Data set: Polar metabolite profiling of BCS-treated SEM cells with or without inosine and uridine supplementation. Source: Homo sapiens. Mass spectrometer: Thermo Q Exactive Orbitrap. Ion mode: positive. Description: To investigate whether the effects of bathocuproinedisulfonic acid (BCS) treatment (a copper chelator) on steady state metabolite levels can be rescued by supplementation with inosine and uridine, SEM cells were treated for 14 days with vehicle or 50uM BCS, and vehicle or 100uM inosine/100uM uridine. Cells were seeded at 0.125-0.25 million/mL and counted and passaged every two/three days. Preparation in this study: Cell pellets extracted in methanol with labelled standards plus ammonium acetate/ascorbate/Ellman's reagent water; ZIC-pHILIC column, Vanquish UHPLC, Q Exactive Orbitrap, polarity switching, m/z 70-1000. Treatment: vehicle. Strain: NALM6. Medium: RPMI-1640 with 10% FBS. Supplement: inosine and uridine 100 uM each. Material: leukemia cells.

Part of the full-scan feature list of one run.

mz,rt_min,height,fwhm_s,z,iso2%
157.170,6.01,5.0e5,14,-,-
159.149,6.01,2.2e5,7,-,-
328.109,6.01,1.3e5,15,-,-
380.336,6.01,1.1e5,37,-,-
469.399,6.01,1.0e5,14,-,-
353.324,6.01,9.0e4,16,-,-
71.073,6.01,7.0e4,7,-,-
230.186,6.02,3.9e5,10,-,-
544.015,6.02,3.1e5,17,-,-
779.518,6.02,1.5e5,25,-,-
141.139,6.02,1.5e5,15,-,-
290.240,6.02,1.1e5,35,-,-
421.960,6.04,1.5e5,44,-,-
514.314,6.04,1.3e5,20,-,-
122.120,6.04,1.1e5,12,-,-
228.086,6.06,6.5e5,3,-,-
410.073,6.06,6.0e5,3,-,-
116.078,6.06,4.0e5,10,-,-
620.435,6.06,2.9e5,184,-,-
293.097,6.06,2.4e5,7,-,-
121.087,6.06,8.7e4,6,-,-
143.154,6.08,2.6e5,13,-,-
395.995,6.08,1.5e5,88,-,-
116.086,6.08,1.4e5,12,-,-
163.111,6.08,1.0e5,18,-,-
403.117,6.08,7.7e4,9,-,-
354.248,6.08,7.3e4,18,-,-
116.079,6.10,2.6e5,9,-,-
116.057,6.10,2.0e5,7,-,-
343.259,6.10,1.2e5,23,-,-
331.209,6.10,1.1e5,20,-,-
333.300,6.10,6.7e4,10,-,-
90.091,6.12,6.2e5,12,-,-
229.154,6.12,3.9e5,17,-,-
185.165,6.12,2.1e5,12,-,-
818.928,6.12,1.5e5,30,-,-
460.977,6.12,1.0e5,36,-,-
545.018,6.12,8.6e4,10,-,-
516.980,6.12,7.6e4,10,-,-
150.128,6.12,6.3e4,8,-,-
212.118,6.12,5.9e4,8,-,-
836.913,6.14,9.0e5,27,1,27
450.933,6.14,8.1e5,25,1,12
90.547,6.14,2.5e5,42,-,-
466.907,6.14,2.4e5,18,-,-
170.129,6.14,1.0e5,7,-,-
602.001,6.14,9.0e4,6,-,-
199.001,6.14,8.1e4,12,-,-
489.361,6.14,7.8e4,12,-,-
124.039,6.14,7.3e4,20,-,-
425.287,6.16,2.7e5,52,-,-
101.107,6.16,2.2e5,10,-,-
124.024,6.16,2.0e5,23,-,-
501.002,6.16,1.8e5,24,1,-
440.943,6.16,1.8e5,57,-,-
852.886,6.16,1.7e5,27,-,-
158.096,6.16,1.7e5,133,-,-
113.107,6.16,1.6e5,8,-,-
261.130,6.16,1.6e5,24,-,-
830.904,6.16,1.5e5,38,-,-
846.902,6.16,9.0e4,10,-,-
140.002,6.16,8.5e4,13,-,-
90.659,6.16,8.3e4,22,-,-
459.974,6.18,3.7e5,28,-,-
129.139,6.18,3.0e5,9,-,-
181.028,6.18,2.4e5,18,-,-
206.077,6.18,2.2e5,23,-,-
114.128,6.18,1.4e5,15,-,-
161.165,6.18,1.3e5,9,-,-
117.076,6.20,1.6e5,12,-,-
367.004,6.22,3.1e5,12,-,-
135.092,6.22,2.2e5,8,-,-
445.382,6.22,1.3e5,44,-,-
273.071,6.24,4.7e5,15,-,-
178.134,6.24,4.0e5,10,-,-
786.162,6.24,2.6e5,16,-,-
168.149,6.24,2.5e5,13,-,-
262.128,6.24,1.8e5,25,-,-
258.072,6.24,1.7e5,13,-,-
195.076,6.24,1.0e5,10,-,-
286.248,6.24,9.7e4,45,-,-
198.149,6.24,9.1e4,15,-,-
189.123,6.26,1.9e5,37,-,-
542.960,6.26,1.3e5,14,-,-
117.077,6.26,1.2e5,18,-,-
138.091,6.26,9.8e4,12,-,-
289.089,6.26,9.6e4,9,-,-
438.220,6.26,8.7e4,7,-,-
122.070,6.27,1.3e5,16,-,-
304.150,6.27,1.2e5,13,-,-
116.105,6.29,3.3e5,17,-,-
115.123,6.29,2.9e5,10,-,-
306.081,6.29,2.1e5,18,-,-
284.133,6.29,1.5e5,13,-,-
120.061,6.29,1.5e5,30,-,-
352.104,6.29,1.4e5,12,-,-
155.010,6.31,1.8e5,15,-,-
258.080,6.31,1.8e5,23,-,-
149.071,6.31,9.7e4,14,-,-
206.139,6.31,8.1e4,7,-,-
303.082,6.33,9.0e5,16,-,-
206.102,6.33,3.1e5,17,-,-
158.045,6.33,2.2e5,18,-,-
391.086,6.33,1.4e5,9,-,-
155.045,6.33,1.2e5,15,-,-
621.439,6.33,1.0e5,91,-,-
710.996,6.35,2.0e5,13,-,-
187.071,6.35,1.9e5,25,-,-
244.081,6.35,1.4e5,17,-,-
588.080,6.35,1.2e5,6,-,-
167.081,6.37,5.1e5,24,-,-
205.082,6.37,4.2e5,17,-,-
182.048,6.37,3.4e5,16,-,-
263.089,6.37,3.4e5,8,-,-
447.054,6.37,2.7e5,29,-,-
443.103,6.37,2.6e5,21,-,-
258.108,6.37,1.9e5,13,-,-
201.039,6.37,1.7e5,28,-,-
423.092,6.37,1.6e5,14,-,-
114.055,6.37,1.3e5,37,-,-
261.144,6.39,5.0e5,16,-,-
217.118,6.39,4.4e5,18,-,-
85.028,6.39,2.9e5,10,-,-
681.029,6.39,2.7e5,20,-,-
188.055,6.39,2.2e5,20,-,-
234.077,6.39,2.1e5,53,-,-
433.108,6.39,2.1e5,8,-,-
344.133,6.39,1.9e5,18,-,-
364.123,6.39,1.8e5,67,-,-
304.066,6.39,1.7e5,68,-,-
200.055,6.39,1.6e5,14,-,-
157.061,6.41,6.3e5,17,-,-
463.088,6.41,6.3e5,21,1,-
244.094,6.41,5.2e5,17,-,-
301.052,6.41,4.9e5,27,-,-
301.032,6.41,4.0e5,21,-,-
103.039,6.41,3.8e5,31,-,-
156.065,6.41,3.1e5,61,-,-
190.107,6.41,3.0e5,28,-,-
278.123,6.41,2.8e5,16,-,-
424.107,6.41,2.4e5,33,-,-
480.115,6.41,2.3e5,20,-,-
167.034,6.41,1.9e5,67,-,-
164.092,6.41,1.7e5,21,-,-
129.074,6.41,1.4e5,21,-,-
554.115,6.41,1.4e5,12,-,-
327.031,6.41,1.3e5,16,-,-
462.162,6.41,1.3e5,12,-,-
192.117,6.41,1.1e5,10,-,-
106.050,6.41,1.1e5,12,-,-
289.072,6.43,9.7e5,23,-,-
127.076,6.43,9.2e5,17,-,-
233.065,6.43,7.9e5,17,-,-
538.004,6.43,6.7e5,17,-,-
424.089,6.43,5.7e5,24,-,-
187.108,6.43,5.1e5,18,-,-
149.044,6.43,4.7e5,16,-,-
441.102,6.43,3.7e5,22,-,-
173.081,6.43,3.7e5,18,-,-
142.096,6.43,3.5e5,16,-,-
144.096,6.43,3.3e5,17,-,-
230.066,6.43,2.8e5,20,-,-
246.061,6.43,2.5e5,32,-,-
347.097,6.43,2.5e5,23,-,-
485.070,6.43,2.3e5,21,-,-
387.103,6.43,2.3e5,16,-,-
144.065,6.43,2.3e5,57,-,-
199.071,6.43,2.1e5,18,-,-
272.076,6.43,2.0e5,18,-,-
277.055,6.43,1.9e5,28,-,-
176.092,6.43,1.6e5,25,-,-
227.066,6.43,1.6e5,15,-,-
324.092,6.43,1.6e5,15,-,-
218.066,6.43,1.5e5,7,-,-
228.050,6.43,1.5e5,16,-,-
170.092,6.45,9.6e5,16,-,-
319.063,6.45,8.3e5,18,-,-
384.152,6.45,7.0e5,16,-,-
147.044,6.45,6.5e5,17,-,-
555.112,6.45,4.9e5,16,-,-
183.029,6.45,4.1e5,17,-,-
229.082,6.45,2.7e5,29,-,-
326.084,6.45,2.4e5,22,-,-
173.044,6.45,2.4e5,20,-,-
198.089,6.45,2.4e5,16,-,-
256.092,6.45,2.2e5,43,-,-
201.051,6.45,2.2e5,31,-,-
297.081,6.45,2.0e5,12,-,-
302.086,6.45,1.8e5,20,-,-
73.028,6.45,1.8e5,23,-,-
242.066,6.45,1.8e5,23,-,-
336.164,6.45,1.7e5,13,-,-
230.113,6.45,1.6e5,23,-,-
129.091,6.45,1.5e5,17,-,-
179.034,6.45,1.4e5,17,-,-
171.029,6.45,1.4e5,15,-,-
129.064,6.45,1.4e5,14,-,-
140.034,6.45,1.4e5,16,-,-
186.124,6.45,1.1e5,46,-,-
235.100,6.45,1.0e5,16,-,-
